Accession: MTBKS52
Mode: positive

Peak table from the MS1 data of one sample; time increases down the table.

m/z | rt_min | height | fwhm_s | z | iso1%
881.612 | 16.41 | 4.6e1 | 4 | - | -
692.678 | 16.41 | 3.7e1 | 6 | - | -
551.523 | 16.41 | 3.7e1 | 12 | - | -
146.978 | 16.41 | 3.6e1 | 5 | - | -
520.481 | 16.41 | 3.5e1 | 5 | - | -
686.646 | 16.41 | 3.5e1 | 5 | - | -
876.650 | 16.41 | 3.2e1 | 3 | - | -
547.486 | 16.41 | 3.2e1 | 16 | - | -
681.609 | 16.41 | 2.3e1 | 3 | - | -
538.522 | 16.42 | 5.7e1 | 10 | - | -
536.501 | 16.42 | 4.4e1 | 6 | - | -
565.542 | 16.42 | 4.0e1 | 6 | - | -
718.696 | 16.42 | 3.7e1 | 4 | - | -
510.490 | 16.42 | 2.7e1 | 3 | - | -
716.672 | 16.42 | 2.6e1 | 5 | - | -
698.623 | 16.42 | 2.5e1 | 4 | - | -
145.952 | 16.42 | 1.2e1 | 4 | - | -
413.283 | 16.43 | 3.0e1 | 4 | - | -
637.521 | 16.43 | 1.4e1 | 3 | - | -
877.676 | 16.43 | 1.4e1 | 5 | - | -
727.689 | 16.43 | 1.3e1 | 5 | - | -
582.571 | 16.44 | 6.9e1 | 4 | - | -
605.560 | 16.44 | 4.8e1 | 6 | - | -
567.555 | 16.44 | 4.6e1 | 5 | - | -
577.539 | 16.44 | 4.2e1 | 14 | - | -
603.542 | 16.44 | 4.2e1 | 4 | - | -
832.616 | 16.44 | 4.1e1 | 4 | - | -
631.569 | 16.44 | 3.6e1 | 6 | - | -
685.626 | 16.44 | 2.5e1 | 5 | - | -
609.585 | 16.45 | 4.1e1 | 6 | - | -
588.543 | 16.45 | 4.0e1 | 5 | - | -
649.628 | 16.45 | 3.4e1 | 5 | - | -
526.525 | 16.45 | 3.4e1 | 7 | - | -
546.480 | 16.45 | 3.3e1 | 8 | - | -
613.514 | 16.45 | 2.4e1 | 3 | - | -
715.197 | 16.45 | 1.4e1 | 5 | - | -
645.594 | 16.46 | 3.7e1 | 5 | - | -
537.502 | 16.46 | 2.8e1 | 5 | - | -
380.326 | 16.46 | 2.4e1 | 5 | - | -
358.265 | 16.46 | 1.2e1 | 7 | - | -
616.555 | 16.46 | 5.8e1 | 5 | - | -
336.320 | 16.46 | 5.3e1 | 7 | - | -
699.616 | 16.46 | 2.9e1 | 5 | - | -
833.619 | 16.46 | 2.4e1 | 4 | - | -
793.551 | 16.47 | 6.0e1 | 2 | - | -
646.616 | 16.47 | 5.5e1 | 3 | - | -
607.580 | 16.47 | 4.4e1 | 18 | - | -
732.697 | 16.47 | 2.5e1 | 7 | - | -
708.481 | 16.47 | 2.3e1 | 3 | - | -
273.167 | 16.47 | 1.9e1 | 6 | - | -
550.522 | 16.48 | 5.3e1 | 5 | - | -
146.981 | 16.48 | 5.0e1 | 14 | - | -
637.629 | 16.48 | 4.0e1 | 3 | - | -
103.957 | 16.48 | 3.2e1 | 9 | - | -
399.303 | 16.48 | 3.1e1 | 3 | - | -
498.498 | 16.48 | 2.2e1 | 4 | - | -
532.471 | 16.48 | 1.9e1 | 3 | - | -
527.517 | 16.48 | 1.6e1 | 6 | - | -
331.203 | 16.48 | 1.3e1 | 5 | - | -
788.594 | 16.49 | 4.7e1 | 3 | - | -
676.656 | 16.49 | 4.6e1 | 5 | - | -
548.506 | 16.49 | 4.5e1 | 7 | - | -
536.508 | 16.49 | 4.5e1 | 18 | - | -
510.484 | 16.49 | 4.4e1 | 8 | 1 | 31
666.655 | 16.49 | 3.8e1 | 5 | - | -
731.696 | 16.49 | 1.9e1 | 4 | - | -
623.610 | 16.50 | 5.3e1 | 5 | - | -
629.556 | 16.50 | 3.3e1 | 3 | - | -
553.526 | 16.50 | 3.2e1 | 7 | - | -
718.684 | 16.50 | 3.0e1 | 4 | - | -
587.500 | 16.50 | 2.7e1 | 4 | - | -
391.277 | 16.50 | 2.0e1 | 4 | - | -
500.510 | 16.50 | 1.4e1 | 4 | - | -
562.527 | 16.51 | 3.8e1 | 3 | - | -
749.533 | 16.51 | 3.8e1 | 5 | - | -
696.629 | 16.51 | 3.5e1 | 6 | - | -
539.525 | 16.51 | 3.1e1 | 3 | - | -
596.605 | 16.52 | 5.3e1 | 3 | - | -
658.602 | 16.52 | 4.6e1 | 15 | - | -
581.569 | 16.52 | 4.6e1 | 4 | - | -
619.581 | 16.52 | 4.4e1 | 4 | - | -
813.492 | 16.52 | 3.5e1 | 4 | - | -
371.276 | 16.52 | 2.3e1 | 6 | - | -
566.559 | 16.52 | 6.8e1 | 13 | - | -
700.562 | 16.52 | 5.5e1 | 3 | - | -
602.542 | 16.52 | 4.6e1 | 4 | - | -
100.506 | 16.52 | 2.0e1 | 5 | - | -
566.550 | 16.53 | 6.5e1 | 4 | - | -
618.578 | 16.53 | 6.2e1 | 13 | - | -
607.576 | 16.53 | 5.8e1 | 6 | - | -
577.530 | 16.53 | 4.9e1 | 6 | - | -
642.578 | 16.53 | 3.6e1 | 6 | - | -
575.516 | 16.53 | 3.6e1 | 10 | - | -
718.662 | 16.53 | 3.2e1 | 5 | - | -
171.148 | 16.53 | 1.3e1 | 5 | - | -
182.189 | 16.54 | 4.5e1 | 30 | - | -
357.260 | 16.54 | 3.8e1 | 16 | - | -
670.611 | 16.54 | 3.6e1 | 10 | - | -
484.362 | 16.54 | 2.0e1 | 6 | - | -
648.617 | 16.55 | 6.1e1 | 8 | - | -
672.614 | 16.55 | 5.2e1 | 6 | - | -
615.536 | 16.55 | 3.6e1 | 7 | - | -
597.581 | 16.55 | 3.5e1 | 4 | - | -
434.349 | 16.55 | 2.1e1 | 7 | - | -
526.407 | 16.55 | 1.8e1 | 9 | - | -
715.186 | 16.55 | 1.2e1 | 8 | - | -
590.548 | 16.56 | 6.5e1 | 3 | - | -
650.638 | 16.56 | 5.7e1 | 15 | - | -
568.566 | 16.56 | 5.5e1 | 4 | - | -
616.567 | 16.56 | 5.2e1 | 9 | - | -
610.602 | 16.56 | 4.9e1 | 10 | - | -
548.514 | 16.56 | 3.4e1 | 6 | - | -
443.320 | 16.56 | 2.6e1 | 14 | - | -
512.506 | 16.56 | 2.0e1 | 5 | - | -
619.449 | 16.56 | 1.9e1 | 4 | - | -
604.557 | 16.57 | 6.2e1 | 7 | - | -
325.333 | 16.57 | 5.5e1 | 5 | - | -
662.640 | 16.57 | 5.0e1 | 13 | - | -
567.545 | 16.57 | 3.6e1 | 11 | - | -
518.445 | 16.57 | 1.9e1 | 4 | - | -
632.592 | 16.57 | 6.9e1 | 7 | - | -
593.570 | 16.57 | 5.2e1 | 10 | - | -
633.592 | 16.57 | 4.6e1 | 10 | - | -
385.284 | 16.57 | 2.8e1 | 11 | - | -
525.499 | 16.57 | 2.3e1 | 4 | - | -
129.986 | 16.57 | 2.1e1 | 13 | - | -
570.462 | 16.57 | 2.0e1 | 3 | - | -
440.349 | 16.57 | 1.8e1 | 2 | - | -
143.956 | 16.57 | 1.7e1 | 3 | - | -
607.591 | 16.58 | 4.5e1 | 6 | - | -
520.470 | 16.58 | 2.7e1 | 5 | - | -
401.284 | 16.59 | 3.3e1 | 4 | - | -
646.614 | 16.60 | 5.7e1 | 11 | - | -
629.560 | 16.60 | 3.4e1 | 7 | - | -
549.502 | 16.60 | 3.3e1 | 12 | - | -
665.669 | 16.60 | 3.2e1 | 2 | - | -
572.505 | 16.60 | 2.7e1 | 5 | - | -
560.515 | 16.60 | 2.6e1 | 2 | - | -
103.955 | 16.60 | 2.5e1 | 15 | - | -
630.580 | 16.61 | 5.2e1 | 14 | - | -
643.578 | 16.61 | 4.5e1 | 5 | - | -
561.505 | 16.61 | 2.9e1 | 7 | - | -
545.453 | 16.61 | 2.5e1 | 7 | - | -
112.084 | 16.61 | 1.9e1 | 14 | - | -
512.416 | 16.61 | 1.8e1 | 4 | - | -
541.439 | 16.61 | 1.3e1 | 4 | - | -
105.955 | 16.61 | 1.2e1 | 4 | - | -
636.623 | 16.62 | 5.9e1 | 4 | - | -
548.505 | 16.62 | 3.5e1 | 5 | - | -
335.273 | 16.62 | 1.6e1 | 5 | - | -
590.553 | 16.63 | 5.6e1 | 12 | - | -
673.625 | 16.63 | 3.2e1 | 3 | - | -
586.529 | 16.63 | 2.8e1 | 4 | - | -
584.606 | 16.63 | 2.1e1 | 6 | - | -
399.293 | 16.63 | 2.0e1 | 5 | - | -
742.715 | 16.63 | 1.7e1 | 4 | - | -
573.453 | 16.63 | 5.1e1 | 4 | - | -
652.638 | 16.63 | 4.8e1 | 4 | - | -
617.563 | 16.63 | 3.5e1 | 8 | - | -
551.523 | 16.63 | 3.1e1 | 7 | - | -
534.481 | 16.63 | 2.8e1 | 5 | - | -
750.520 | 16.63 | 2.3e1 | 4 | - | -
751.522 | 16.63 | 2.2e1 | 4 | - | -
732.677 | 16.63 | 2.2e1 | 5 | - | -
143.962 | 16.63 | 2.1e1 | 5 | - | -
503.421 | 16.63 | 1.6e1 | 3 | - | -
529.416 | 16.64 | 3.5e1 | 7 | - | -
399.304 | 16.64 | 3.5e1 | 6 | - | -
702.662 | 16.64 | 3.5e1 | 3 | - | -
217.108 | 16.64 | 2.6e1 | 4 | - | -
532.465 | 16.64 | 2.6e1 | 7 | - | -
407.332 | 16.64 | 2.5e1 | 4 | - | -
424.353 | 16.64 | 2.0e1 | 7 | - | -
538.513 | 16.65 | 5.6e1 | 5 | - | -
678.652 | 16.65 | 5.1e1 | 8 | - | -
674.646 | 16.65 | 4.1e1 | 8 | 1 | 64
529.407 | 16.65 | 4.0e1 | 3 | - | -
577.544 | 16.65 | 3.9e1 | 3 | - | -
563.518 | 16.65 | 3.5e1 | 6 | - | -
657.588 | 16.65 | 3.4e1 | 7 | - | -
487.361 | 16.65 | 2.3e1 | 4 | - | -
544.464 | 16.65 | 2.3e1 | 7 | - | -
582.585 | 16.66 | 6.6e1 | 20 | - | -
607.578 | 16.66 | 4.7e1 | 5 | - | -
524.479 | 16.66 | 4.7e1 | 3 | - | -
697.637 | 16.66 | 1.7e1 | 5 | - | -
517.438 | 16.66 | 1.5e1 | 5 | - | -
606.582 | 16.67 | 6.6e1 | 8 | - | -
579.553 | 16.67 | 4.5e1 | 6 | - | -
567.560 | 16.67 | 3.9e1 | 6 | - | -
520.478 | 16.67 | 2.4e1 | 4 | - | -
570.454 | 16.67 | 2.4e1 | 5 | - | -
712.639 | 16.67 | 2.3e1 | 4 | - | -
664.640 | 16.68 | 4.8e1 | 4 | - | -
616.561 | 16.68 | 4.7e1 | 4 | - | -
617.551 | 16.68 | 4.3e1 | 6 | - | -
625.626 | 16.68 | 2.8e1 | 5 | - | -
511.483 | 16.68 | 1.8e1 | 3 | - | -
685.625 | 16.68 | 2.3e1 | 6 | - | -
335.282 | 16.68 | 1.6e1 | 4 | - | -
